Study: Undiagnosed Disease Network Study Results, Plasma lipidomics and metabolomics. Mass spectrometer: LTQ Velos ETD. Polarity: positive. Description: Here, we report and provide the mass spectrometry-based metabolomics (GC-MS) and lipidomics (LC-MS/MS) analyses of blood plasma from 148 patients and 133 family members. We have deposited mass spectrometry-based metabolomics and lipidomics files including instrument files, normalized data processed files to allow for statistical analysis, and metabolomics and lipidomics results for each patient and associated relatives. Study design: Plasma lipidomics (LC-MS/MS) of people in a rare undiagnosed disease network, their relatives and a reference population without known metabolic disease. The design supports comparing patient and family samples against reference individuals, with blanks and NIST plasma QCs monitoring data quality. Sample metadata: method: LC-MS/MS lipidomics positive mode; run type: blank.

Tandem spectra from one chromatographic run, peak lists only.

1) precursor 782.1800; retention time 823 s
Very strong (> 60 %): 747.177

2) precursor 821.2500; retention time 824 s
Very strong (> 60 %): 375.036, 685.333, 735.881, 744.566, 761.470 | Strong (25–60 %): 235.133, 394.394, 505.161, 507.348, 635.504, 683.678, 775.542, 802.754, 804.415

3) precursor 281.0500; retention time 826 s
Very strong (> 60 %): 207.049, 263.278 | Strong (25–60 %): 235.059 | Medium (5–25 %): 150.049, 203.116, 205.083, 206.134, 221.131, 223.158, 237.137, 239.117, 245.122, 264.177, 267.042

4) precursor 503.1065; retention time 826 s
Very strong (> 60 %): 149.045, 281.051, 299.061 | Strong (25–60 %): 147.066, 326.966, 344.977, 415.037 | Medium (5–25 %): 167.055, 221.084, 341.017, 359.029 | Weak (≤ 5 %): 239.096

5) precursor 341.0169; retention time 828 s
Very strong (> 60 %): 324.941 | Strong (25–60 %): 325.958 | Medium (5–25 %): 137.095, 183.132, 193.139, 209.178, 281.069, 323.221 | Weak (≤ 5 %): 253.139, 295.212, 305.184, 327.049

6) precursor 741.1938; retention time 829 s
Very strong (> 60 %): 656.083, 681.349, 723.556 | Strong (25–60 %): 281.247, 503.174, 605.057, 653.601, 655.217, 656.900, 677.163, 678.587, 682.383, 722.582, 724.482

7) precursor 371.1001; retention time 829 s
Very strong (> 60 %): 266.999, 285.009, 355.069 | Medium (5–25 %): 149.044, 281.051, 299.060

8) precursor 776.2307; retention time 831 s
Very strong (> 60 %): 355.070 | Strong (25–60 %): 281.051, 285.009, 341.017 | Medium (5–25 %): 149.045, 223.064, 225.043, 266.998, 299.061, 359.028, 429.087 | Weak (≤ 5 %): 371.099, 415.037

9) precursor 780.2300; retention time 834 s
Very strong (> 60 %): 744.938 | Medium (5–25 %): 283.134, 357.145, 373.075, 375.039, 431.069, 433.069, 447.111, 448.058, 449.093, 505.147, 506.027, 507.095, 743.460

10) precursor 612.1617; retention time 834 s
Very strong (> 60 %): 281.051, 355.070 | Strong (25–60 %): 223.064, 299.061 | Medium (5–25 %): 207.032, 225.043, 266.999, 285.009, 297.082

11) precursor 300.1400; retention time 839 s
Very strong (> 60 %): 282.156, 283.168 | Strong (25–60 %): 200.101 | Medium (5–25 %): 73.978, 126.156, 204.174, 213.201, 215.023, 226.035, 240.061, 245.041, 258.053, 268.197, 281.149

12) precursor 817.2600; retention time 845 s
Very strong (> 60 %): 799.591, 800.554 | Strong (25–60 %): 798.815 | Medium (5–25 %): 349.169, 416.217, 511.347, 681.375, 701.476, 732.254, 742.906, 755.798, 757.578, 781.883, 785.228

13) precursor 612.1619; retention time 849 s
Very strong (> 60 %): 223.063, 281.051, 355.069 | Strong (25–60 %): 299.061 | Medium (5–25 %): 207.032, 225.043, 285.009, 297.082, 357.148 | Weak (≤ 5 %): 267.000

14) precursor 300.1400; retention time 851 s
Very strong (> 60 %): 283.188, 300.141 | Strong (25–60 %): 282.229 | Medium (5–25 %): 114.047, 136.994, 169.996, 175.008, 240.248, 241.032, 245.296, 265.334, 268.151, 271.806, 284.054

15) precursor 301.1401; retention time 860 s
Very strong (> 60 %): 240.226 | Medium (5–25 %): 240.886, 245.094, 259.070, 283.207, 284.202 | Weak (≤ 5 %): 177.033, 212.999, 215.094

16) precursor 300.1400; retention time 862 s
Very strong (> 60 %): 282.083, 300.137 | Strong (25–60 %): 240.227, 283.280 | Medium (5–25 %): 123.159, 151.051, 156.033, 160.985, 193.144, 215.991, 230.268, 245.101, 254.270, 263.967

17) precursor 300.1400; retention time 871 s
Very strong (> 60 %): 283.203 | Medium (5–25 %): 129.017, 189.103, 240.264, 245.210, 254.179, 255.204, 261.814, 272.167, 273.232, 282.323 | Weak (≤ 5 %): 113.936, 194.869, 258.099

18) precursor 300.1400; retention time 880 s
Very strong (> 60 %): 283.222 | Strong (25–60 %): 254.205, 282.187 | Medium (5–25 %): 99.038, 109.031, 123.144, 128.103, 153.087, 168.012, 196.166, 210.968, 232.102, 259.181, 268.169

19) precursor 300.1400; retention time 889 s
Very strong (> 60 %): 283.155 | Medium (5–25 %): 72.089, 81.006, 114.001, 155.156, 161.198, 165.113, 186.922, 229.248, 237.110, 244.289, 256.088, 258.176, 260.194

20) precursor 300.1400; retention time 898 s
Very strong (> 60 %): 282.162, 283.182 | Strong (25–60 %): 176.035, 241.104 | Medium (5–25 %): 98.916, 126.998, 168.086, 179.127, 242.066, 249.183, 255.149, 258.081, 264.213, 273.227

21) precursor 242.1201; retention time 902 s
Very strong (> 60 %): 224.096, 225.192 | Strong (25–60 %): 182.092, 183.156 | Medium (5–25 %): 81.046, 98.067, 128.120, 135.084, 142.085, 196.052, 200.249, 207.179, 214.005, 223.182

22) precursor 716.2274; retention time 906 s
Very strong (> 60 %): 237.079, 355.069 | Strong (25–60 %): 341.017, 359.029 | Medium (5–25 %): 149.045, 223.063, 225.043, 266.999, 281.050, 285.009, 299.061, 429.088

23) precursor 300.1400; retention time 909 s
Very strong (> 60 %): 283.299 | Medium (5–25 %): 155.062, 156.036, 188.179, 215.062, 240.168, 242.152, 247.204, 264.078, 265.148, 268.277, 273.221 | Weak (≤ 5 %): 230.113

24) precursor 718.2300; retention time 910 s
Very strong (> 60 %): 431.037, 669.129, 683.118 | Strong (25–60 %): 357.060, 429.124, 430.091, 447.083 | Medium (5–25 %): 371.023, 373.128, 445.099, 632.969, 668.266, 699.589, 700.584

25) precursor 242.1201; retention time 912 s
Very strong (> 60 %): 224.089 | Strong (25–60 %): 172.151, 181.945, 225.140 | Medium (5–25 %): 100.084, 123.148, 140.081, 169.078, 182.904, 184.966, 194.049, 196.092, 197.980, 199.969

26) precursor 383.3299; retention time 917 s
Very strong (> 60 %): 365.294 | Medium (5–25 %): 111.025, 123.047, 157.010, 247.187, 295.079, 301.028, 309.135, 322.980, 324.055, 325.124, 327.015, 347.289, 366.257

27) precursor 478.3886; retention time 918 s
Very strong (> 60 %): 460.263 | Strong (25–60 %): 461.248 | Medium (5–25 %): 293.177, 297.147, 343.092, 348.365, 392.887, 394.069, 415.116, 419.325, 420.174, 423.206, 442.261, 443.247

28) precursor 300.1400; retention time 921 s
Very strong (> 60 %): 283.090 | Strong (25–60 %): 282.140 | Medium (5–25 %): 98.085, 104.134, 109.074, 127.967, 167.993, 213.232, 215.025, 237.187, 239.980, 241.076, 242.216, 268.015

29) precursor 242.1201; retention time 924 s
Very strong (> 60 %): 182.150, 224.170 | Strong (25–60 %): 183.099, 225.285 | Medium (5–25 %): 111.884, 123.049, 151.988, 168.951, 172.148, 183.938, 189.049, 194.201, 200.079, 213.231

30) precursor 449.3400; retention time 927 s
Very strong (> 60 %): 431.219 | Strong (25–60 %): 389.227 | Medium (5–25 %): 141.081, 142.065, 291.068, 309.253, 337.282, 361.371, 375.141, 391.308, 407.111, 413.462, 421.248, 432.322

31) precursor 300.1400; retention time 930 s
Very strong (> 60 %): 283.178 | Strong (25–60 %): 282.152 | Medium (5–25 %): 114.135, 115.839, 165.007, 196.157, 214.899, 221.870, 226.212, 241.067, 246.132, 254.148, 264.029, 268.196

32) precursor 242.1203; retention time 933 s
Very strong (> 60 %): 224.163 | Strong (25–60 %): 182.085, 196.168, 199.933, 225.045 | Medium (5–25 %): 111.050, 122.982, 128.025, 134.029, 147.039, 169.158, 170.085, 181.142, 223.002

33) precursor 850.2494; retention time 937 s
Very strong (> 60 %): 355.069 | Strong (25–60 %): 281.052, 285.010, 341.018 | Medium (5–25 %): 114.039, 149.045, 217.913, 223.063, 225.041, 267.000, 299.061, 359.028, 371.099, 429.085

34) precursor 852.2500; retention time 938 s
Very strong (> 60 %): 816.957 | Strong (25–60 %): 354.968 | Medium (5–25 %): 280.991, 356.072, 356.981, 371.043, 373.082, 429.111, 431.112, 445.142, 446.086, 447.030, 503.058, 505.124

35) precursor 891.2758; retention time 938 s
Very strong (> 60 %): 873.990 | Strong (25–60 %): 568.432, 669.026, 797.894, 829.951, 831.480, 874.602 | Medium (5–25 %): 370.011, 616.422, 621.208, 630.505, 699.479, 806.417, 858.707

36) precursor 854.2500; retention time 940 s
Very strong (> 60 %): 819.115 | Strong (25–60 %): 355.068, 357.056, 818.011 | Medium (5–25 %): 356.050, 358.053, 359.069, 373.088, 431.151, 447.105, 448.099, 505.140, 507.069, 580.373

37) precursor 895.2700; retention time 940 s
Very strong (> 60 %): 448.952, 624.256, 820.442, 852.104 | Strong (25–60 %): 477.443, 558.160, 561.305, 562.430, 742.583, 759.947, 765.017, 835.175, 860.460, 878.797

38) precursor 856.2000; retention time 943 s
Very strong (> 60 %): 820.983 | Medium (5–25 %): 355.189, 357.236, 358.181, 359.095, 819.563, 837.709

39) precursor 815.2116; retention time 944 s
Very strong (> 60 %): 730.127, 796.730, 797.625 | Strong (25–60 %): 755.604, 773.213, 779.189 | Medium (5–25 %): 486.024, 657.229, 678.981, 685.417, 699.030, 752.791, 757.050, 806.207

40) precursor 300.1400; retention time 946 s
Very strong (> 60 %): 283.281 | Strong (25–60 %): 240.105, 282.322 | Medium (5–25 %): 108.107, 141.127, 152.037, 209.262, 224.230, 225.179, 245.101, 258.167, 258.934, 265.333 | Weak (≤ 5 %): 116.097

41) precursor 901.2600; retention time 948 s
Very strong (> 60 %): 815.591, 816.662, 883.540 | Strong (25–60 %): 505.304, 683.349, 803.384, 820.214, 841.459, 855.812, 865.180, 882.751 | Medium (5–25 %): 192.984, 715.602, 727.744

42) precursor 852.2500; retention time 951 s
Very strong (> 60 %): 817.122 | Strong (25–60 %): 355.082, 356.977, 816.401 | Medium (5–25 %): 281.074, 356.075, 371.093, 372.069, 373.103, 429.090, 430.130, 431.063, 446.954, 505.026

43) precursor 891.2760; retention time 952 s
Very strong (> 60 %): 806.016 | Strong (25–60 %): 761.512, 806.939, 831.377, 873.491, 874.883, 875.719 | Medium (5–25 %): 515.382, 519.370, 755.623, 756.278, 770.177, 828.210, 847.733

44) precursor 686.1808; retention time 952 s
Very strong (> 60 %): 355.070 | Strong (25–60 %): 223.064, 281.051, 299.061 | Medium (5–25 %): 207.032, 225.043, 266.999, 285.010, 297.082, 341.017, 359.028, 371.100, 429.088

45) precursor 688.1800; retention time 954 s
Very strong (> 60 %): 223.064, 355.070, 357.067 | Strong (25–60 %): 281.051, 283.048, 299.061, 356.071 | Medium (5–25 %): 224.064, 225.050, 282.051, 285.010, 300.062, 301.059, 431.087

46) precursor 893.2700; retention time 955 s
Very strong (> 60 %): 807.822, 874.678, 875.544 | Strong (25–60 %): 756.861, 763.350, 808.624, 835.210, 876.599 | Medium (5–25 %): 572.437, 824.226, 830.060, 832.529, 833.557, 849.814

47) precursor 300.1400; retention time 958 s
Very strong (> 60 %): 283.178 | Strong (25–60 %): 282.272 | Medium (5–25 %): 123.020, 164.872, 198.126, 216.153, 221.882, 240.063, 242.189, 265.329, 269.181, 272.208 | Weak (≤ 5 %): 188.942, 190.122

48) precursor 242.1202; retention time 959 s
Very strong (> 60 %): 182.058, 224.171, 225.021 | Strong (25–60 %): 154.168, 164.173, 183.028, 196.032 | Medium (5–25 %): 153.019, 169.091, 170.086, 200.077, 201.002, 207.060, 212.104

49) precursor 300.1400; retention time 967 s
Very strong (> 60 %): 283.202 | Strong (25–60 %): 282.107 | Medium (5–25 %): 113.051, 114.094, 128.996, 137.066, 155.114, 211.080, 235.266, 237.165, 239.245, 240.945, 242.097, 254.179

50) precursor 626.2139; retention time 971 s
Very strong (> 60 %): 355.070 | Strong (25–60 %): 223.063, 281.051, 328.833, 371.162 | Medium (5–25 %): 225.044, 266.998, 283.262, 285.009, 299.061, 300.836, 341.017, 359.029, 429.088

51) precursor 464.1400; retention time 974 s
Very strong (> 60 %): 343.014, 361.026 | Medium (5–25 %): 149.045, 149.864, 165.823, 231.808, 253.831, 310.961, 313.093, 341.017, 342.018, 359.028, 360.033, 431.086

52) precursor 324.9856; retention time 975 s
Very strong (> 60 %): 307.260 | Strong (25–60 %): 267.248 | Medium (5–25 %): 123.110, 193.199, 195.144, 206.994, 209.108, 211.253, 225.279, 237.272, 251.194, 265.200, 266.206, 306.224

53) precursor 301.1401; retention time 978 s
Very strong (> 60 %): 240.191, 301.144 | Strong (25–60 %): 283.266 | Medium (5–25 %): 203.251, 238.125, 245.077, 255.142, 259.275, 284.046 | Weak (≤ 5 %): 175.030, 211.140, 226.106, 273.329

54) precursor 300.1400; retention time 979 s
Very strong (> 60 %): 282.098, 283.149 | Strong (25–60 %): 240.105 | Medium (5–25 %): 109.086, 114.032, 138.018, 146.096, 166.976, 185.072, 205.178, 245.018, 254.043, 258.181, 265.139

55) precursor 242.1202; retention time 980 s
Very strong (> 60 %): 182.002, 223.954 | Strong (25–60 %): 200.074, 225.098 | Medium (5–25 %): 81.005, 109.113, 168.203, 170.125, 180.203, 183.060, 195.224, 195.980, 199.181, 207.110

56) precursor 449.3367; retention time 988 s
Very strong (> 60 %): 431.348 | Strong (25–60 %): 389.184 | Medium (5–25 %): 137.021, 277.218, 290.211, 345.097, 361.262, 363.663, 373.358, 391.243, 403.351, 407.311, 433.143, 440.384

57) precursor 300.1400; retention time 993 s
Very strong (> 60 %): 282.198, 283.244 | Medium (5–25 %): 108.116, 156.135, 165.115, 200.016, 207.076, 223.175, 240.185, 241.225, 254.184, 264.132, 264.875 | Weak (≤ 5 %): 209.134

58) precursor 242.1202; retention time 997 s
Very strong (> 60 %): 182.061, 200.041, 224.057, 225.078 | Strong (25–60 %): 169.196 | Medium (5–25 %): 142.083, 178.040, 179.076, 182.904, 183.962, 187.179, 195.172, 197.145, 207.195

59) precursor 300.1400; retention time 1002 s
Very strong (> 60 %): 283.169 | Strong (25–60 %): 282.149 | Medium (5–25 %): 112.090, 114.095, 139.964, 199.092, 226.022, 228.105, 229.179, 240.149, 242.130, 254.130, 258.270, 264.232

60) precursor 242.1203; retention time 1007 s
Very strong (> 60 %): 181.995, 224.196 | Strong (25–60 %): 206.264, 225.133 | Medium (5–25 %): 81.051, 127.982, 154.094, 157.156, 165.181, 169.045, 178.119, 183.130, 200.138, 207.127

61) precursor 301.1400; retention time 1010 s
Very strong (> 60 %): 240.201 | Medium (5–25 %): 152.942, 189.144, 240.986, 255.236, 283.175 | Weak (≤ 5 %): 175.012, 177.025, 258.016

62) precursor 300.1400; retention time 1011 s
Very strong (> 60 %): 283.219 | Strong (25–60 %): 282.306 | Medium (5–25 %): 131.927, 156.135, 165.053, 174.086, 214.927, 227.083, 240.045, 250.029, 257.085, 258.210, 262.949, 265.096

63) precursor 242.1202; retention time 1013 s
Very strong (> 60 %): 181.954, 224.125, 225.106 | Medium (5–25 %): 100.026, 109.109, 112.988, 130.060, 138.091, 169.113, 184.146, 185.063, 198.163, 200.133, 201.086

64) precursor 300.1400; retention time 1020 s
Very strong (> 60 %): 282.222, 283.043 | Strong (25–60 %): 240.000 | Medium (5–25 %): 137.071, 151.987, 168.011, 205.172, 210.989, 237.137, 246.079, 254.195, 255.309, 258.100, 264.822

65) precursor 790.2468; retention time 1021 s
Very strong (> 60 %): 355.069 | Strong (25–60 %): 237.079, 281.051, 299.062, 341.018, 359.028 | Medium (5–25 %): 133.086, 149.045, 223.064, 225.044, 285.010, 357.149, 371.161, 429.091

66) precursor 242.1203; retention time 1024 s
Very strong (> 60 %): 181.969, 224.139 | Strong (25–60 %): 225.168 | Medium (5–25 %): 82.023, 123.043, 137.007, 154.106, 169.019, 196.236, 196.965, 199.942, 206.190, 212.020, 223.085

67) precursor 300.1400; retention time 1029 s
Very strong (> 60 %): 282.189, 283.124 | Strong (25–60 %): 156.013, 245.159 | Medium (5–25 %): 123.079, 137.049, 150.160, 158.983, 167.978, 240.116, 241.163, 241.953, 254.319, 255.257

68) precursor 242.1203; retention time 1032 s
Very strong (> 60 %): 182.129, 224.073 | Strong (25–60 %): 182.987 | Medium (5–25 %): 81.004, 112.130, 125.990, 128.118, 142.102, 157.098, 169.153, 172.005, 196.245, 197.249, 214.219

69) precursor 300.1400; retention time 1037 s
Very strong (> 60 %): 282.195, 283.139 | Strong (25–60 %): 258.114, 265.094 | Medium (5–25 %): 98.061, 136.984, 207.084, 214.967, 239.138, 240.116, 240.921, 242.176 | Weak (≤ 5 %): 97.129, 114.025

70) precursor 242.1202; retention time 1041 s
Very strong (> 60 %): 224.046 | Strong (25–60 %): 181.978, 225.158 | Medium (5–25 %): 97.028, 128.146, 129.016, 166.138, 168.175, 183.139, 184.113, 196.187, 206.205, 214.258 | Weak (≤ 5 %): 184.947

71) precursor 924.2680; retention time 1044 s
Very strong (> 60 %): 355.070 | Strong (25–60 %): 281.051, 285.009, 341.017, 359.029 | Medium (5–25 %): 149.045, 221.084, 223.064, 225.043, 266.999, 299.062, 429.086 | Weak (≤ 5 %): 147.066, 207.033

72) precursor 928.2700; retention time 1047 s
Very strong (> 60 %): 893.151 | Strong (25–60 %): 357.117, 431.062, 432.003, 892.433 | Medium (5–25 %): 355.036, 356.090, 358.115, 359.099, 372.087, 373.149, 429.097, 430.081, 433.060

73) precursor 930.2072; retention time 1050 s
Very strong (> 60 %): 895.953 | Strong (25–60 %): 912.807

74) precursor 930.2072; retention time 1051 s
Very strong (> 60 %): 930.213 | Medium (5–25 %): 895.191 | Weak (≤ 5 %): 356.098, 357.105, 358.143, 361.048, 431.144, 432.157, 433.048, 434.073, 447.124, 894.359, 911.799, 912.713

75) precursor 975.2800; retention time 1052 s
Very strong (> 60 %): 890.160, 915.467 | Strong (25–60 %): 371.121, 729.935, 839.470, 923.869, 939.380, 956.717, 958.354 | Medium (5–25 %): 639.010, 640.520, 701.516, 832.573, 957.475

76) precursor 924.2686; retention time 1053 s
Very strong (> 60 %): 355.070 | Strong (25–60 %): 285.009, 341.018 | Medium (5–25 %): 147.065, 149.045, 223.065, 225.043, 266.999, 281.051, 299.061, 359.028, 429.089 | Weak (≤ 5 %): 221.085, 549.747

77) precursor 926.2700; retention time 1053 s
Very strong (> 60 %): 891.041 | Strong (25–60 %): 354.901, 371.044, 429.109, 430.074, 430.993, 890.337 | Medium (5–25 %): 341.017, 356.044, 356.978, 373.123, 445.102, 446.148, 447.166

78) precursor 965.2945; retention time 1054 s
Very strong (> 60 %): 879.346, 947.548 | Strong (25–60 %): 731.320, 869.300, 919.042, 921.180, 946.574 | Medium (5–25 %): 296.047, 353.064, 392.195, 656.963, 685.355, 702.542, 907.393

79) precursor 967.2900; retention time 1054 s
Very strong (> 60 %): 410.192, 654.868, 683.538, 825.382, 831.026, 893.969, 907.557, 921.304, 934.480 | Strong (25–60 %): 486.988, 650.646, 819.543, 855.732, 878.389

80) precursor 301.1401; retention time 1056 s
Very strong (> 60 %): 240.253 | Medium (5–25 %): 171.179, 197.049, 211.128, 241.185, 245.047, 253.181, 255.178, 259.230, 283.163

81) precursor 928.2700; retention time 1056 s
Very strong (> 60 %): 893.066 | Strong (25–60 %): 357.114, 431.118 | Medium (5–25 %): 354.989, 356.093, 372.055, 429.208, 430.056, 432.062, 433.002, 447.115, 843.186, 891.824, 910.753

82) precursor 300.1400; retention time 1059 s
Very strong (> 60 %): 282.117, 283.076 | Strong (25–60 %): 254.257 | Medium (5–25 %): 123.019, 137.107, 152.060, 152.930, 165.013, 186.169, 218.134, 243.078, 258.178, 265.119, 283.729

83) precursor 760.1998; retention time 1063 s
Very strong (> 60 %): 355.069 | Strong (25–60 %): 223.063, 281.051, 299.061 | Medium (5–25 %): 149.045, 207.032, 225.043, 266.999, 285.009, 341.017, 359.028, 371.100, 429.088 | Weak (≤ 5 %): 297.082

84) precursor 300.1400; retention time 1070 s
Very strong (> 60 %): 283.212 | Strong (25–60 %): 282.173 | Medium (5–25 %): 101.011, 154.186, 170.218, 186.138, 226.191, 240.195, 245.058, 254.150, 256.074, 257.290, 258.100, 265.157

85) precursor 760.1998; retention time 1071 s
Very strong (> 60 %): 355.069 | Strong (25–60 %): 223.063, 281.051, 285.009, 299.061 | Medium (5–25 %): 207.032, 225.043, 266.999, 341.017, 359.028, 371.101, 429.088 | Weak (≤ 5 %): 149.045, 297.083

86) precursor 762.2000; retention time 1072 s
Very strong (> 60 %): 223.063, 355.069, 357.067 | Strong (25–60 %): 225.045, 281.051, 285.009, 299.061, 356.071 | Medium (5–25 %): 224.064, 266.998, 282.051, 283.048, 301.059, 341.016

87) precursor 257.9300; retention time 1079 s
Very strong (> 60 %): 240.184, 241.200 | Medium (5–25 %): 158.074, 158.996, 163.054, 181.081, 198.062, 199.215, 201.098, 213.153, 215.872, 223.228, 239.263 | Weak (≤ 5 %): 124.137

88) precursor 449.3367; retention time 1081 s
Very strong (> 60 %): 431.321 | Strong (25–60 %): 389.215, 432.189 | Medium (5–25 %): 123.085, 151.080, 289.090, 337.227, 349.302, 361.189, 365.003, 375.273, 391.366, 413.382, 440.257

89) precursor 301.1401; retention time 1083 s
Very strong (> 60 %): 240.201 | Strong (25–60 %): 283.258 | Medium (5–25 %): 171.099, 213.070, 241.084, 255.248, 273.301, 282.343 | Weak (≤ 5 %): 245.123, 284.322

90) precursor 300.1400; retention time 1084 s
Very strong (> 60 %): 283.176 | Strong (25–60 %): 282.072 | Medium (5–25 %): 128.165, 149.820, 158.997, 167.979, 199.097, 206.189, 207.147, 239.903, 241.740, 254.186, 265.184, 276.932

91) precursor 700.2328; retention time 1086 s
Very strong (> 60 %): 355.070 | Strong (25–60 %): 281.051, 285.009, 341.017 | Medium (5–25 %): 149.045, 223.064, 225.042, 266.999, 299.062, 359.029, 429.088
